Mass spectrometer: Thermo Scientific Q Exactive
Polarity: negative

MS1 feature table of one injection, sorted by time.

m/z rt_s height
484.040 367 2.8e5
141.041 367 2.2e5
363.203 367 1.8e5
437.239 367 1.6e5
241.108 367 1.1e5
648.046 367 1.0e5
197.049 367 8.6e4
461.276 367 8.6e4
554.006 367 7.1e4
511.275 367 7.0e4
157.031 367 6.9e4
213.150 367 6.1e4
614.986 367 6.1e4
146.025 367 4.8e4
141.080 367 4.7e4
489.270 367 4.5e4
265.075 368 2.8e5
307.998 368 2.7e5
379.198 368 2.3e5
305.160 368 1.8e5
472.004 368 1.7e5
419.229 368 1.2e5
168.066 368 1.2e5
321.155 368 1.1e5
95.050 368 9.8e4
377.218 368 9.7e4
137.061 368 9.7e4
493.265 368 8.5e4
433.244 368 8.2e4
116.044 368 6.8e4
131.091 368 5.6e4
403.264 368 5.2e4
507.280 368 5.2e4
220.991 368 5.1e4
225.994 368 2.9e5
333.156 368 1.6e5
317.160 368 1.4e5
120.017 368 1.3e5
352.213 368 1.1e5
163.024 368 1.0e5
495.281 368 9.7e4
393.213 368 9.1e4
477.270 368 9.0e4
379.234 368 7.4e4
217.108 368 7.4e4
331.176 368 7.2e4
357.192 368 7.2e4
373.187 368 7.0e4
301.166 368 7.0e4
391.071 368 6.9e4
275.150 368 6.9e4
72.009 368 6.7e4
435.224 368 6.3e4
387.202 368 5.4e4
140.799 368 5.4e4
127.077 368 4.9e4
553.322 368 4.8e4
475.255 368 4.7e4
291.145 368 4.7e4
377.182 368 4.5e4
345.156 368 4.5e4
319.140 368 4.5e4
421.208 368 4.4e4
519.281 368 4.2e4
158.082 368 4.1e4
116.072 369 3.5e5
87.009 369 2.4e5
99.045 369 1.7e5
309.068 369 1.5e5
259.091 369 1.4e5
259.119 369 1.3e5
215.065 369 1.3e5
246.042 369 1.2e5
391.197 369 1.1e5
224.165 369 1.1e5
375.202 369 1.0e5
335.171 369 9.7e4
449.239 369 9.7e4
273.134 369 8.4e4
165.028 369 8.3e4
453.234 369 8.2e4
405.213 369 6.9e4
194.988 369 6.7e4
319.176 369 6.7e4
473.073 369 6.6e4
150.056 369 6.2e4
535.291 369 6.0e4
148.950 369 5.8e4
153.092 369 5.6e4
415.234 369 5.6e4
345.192 369 5.5e4
333.192 369 5.4e4
177.092 369 5.2e4
153.056 369 5.1e4
389.218 369 4.7e4
108.046 369 4.7e4
110.025 369 4.6e4
337.187 369 4.5e4
517.301 369 4.2e4
185.057 369 4.0e4
283.155 369 4.0e4
311.169 370 2.1e5
97.066 370 2.0e5
325.184 370 1.5e5
421.244 370 1.3e5
244.130 370 1.1e5
299.150 370 9.6e4
361.187 370 9.6e4
277.129 370 8.3e4
347.171 370 7.7e4
249.016 370 7.7e4
491.286 370 7.1e4
403.234 370 7.0e4
532.982 370 6.9e4
167.071 370 6.1e4
321.192 370 6.0e4
479.286 370 5.9e4
435.260 370 5.6e4
315.145 370 5.6e4
431.228 370 5.4e4
463.255 370 5.2e4
261.134 370 5.2e4
403.197 370 5.2e4
139.040 370 5.1e4
535.312 370 5.0e4
349.187 370 4.6e4
289.130 370 4.6e4
417.213 370 4.6e4
417.250 370 4.5e4
401.218 370 4.4e4
303.181 370 3.9e4
159.002 370 3.2e5
164.039 370 2.3e5
297.153 370 1.1e5
193.065 370 1.0e5
215.051 370 9.5e4
451.255 370 6.0e4
163.063 370 6.0e4
128.045 370 5.7e4
87.020 370 5.5e4
329.161 370 5.4e4
141.057 370 5.0e4
196.011 370 4.8e4
188.056 370 4.5e4
459.260 370 4.5e4
680.957 370 4.2e4
219.087 370 4.2e4
343.176 370 4.2e4
327.181 370 4.1e4
129.976 370 4.0e4
409.208 370 3.6e4
338.999 370 3.3e4
287.150 370 3.2e4
223.128 371 1.2e5
305.196 371 5.9e4
114.020 371 5.4e4
163.941 371 4.9e4
151.051 371 4.5e4
102.020 371 3.9e4
285.026 371 3.7e4
105.955 371 1.8e5
390.294 371 1.0e5
123.057 371 9.9e4
125.061 371 4.4e4
450.980 372 5.7e4
230.039 372 2.7e5
130.061 372 2.0e5
148.970 372 8.4e4
162.940 372 4.6e4
148.906 373 1.1e5
106.041 373 4.7e4
114.020 374 4.3e4
158.939 374 2.8e5
119.976 374 1.1e5
101.981 374 1.0e5
164.042 374 9.1e4
168.002 374 5.1e4
165.038 375 1.9e5
135.045 375 1.5e5
118.041 375 7.3e4
141.967 375 6.8e4
199.134 375 5.8e4
164.984 375 5.5e4
122.061 375 4.0e4
94.965 375 3.6e4
122.025 375 5.8e4
147.963 375 5.6e4
303.233 375 3.9e4
148.906 376 1.6e5
117.929 376 5.9e4
253.086 377 1.2e5
157.994 377 8.0e4
368.977 377 6.3e4
297.244 377 4.6e4
145.971 377 3.8e4
159.887 377 1.5e5
202.029 377 9.3e4
128.045 377 6.2e4
152.919 377 6.0e4
103.025 377 4.7e4
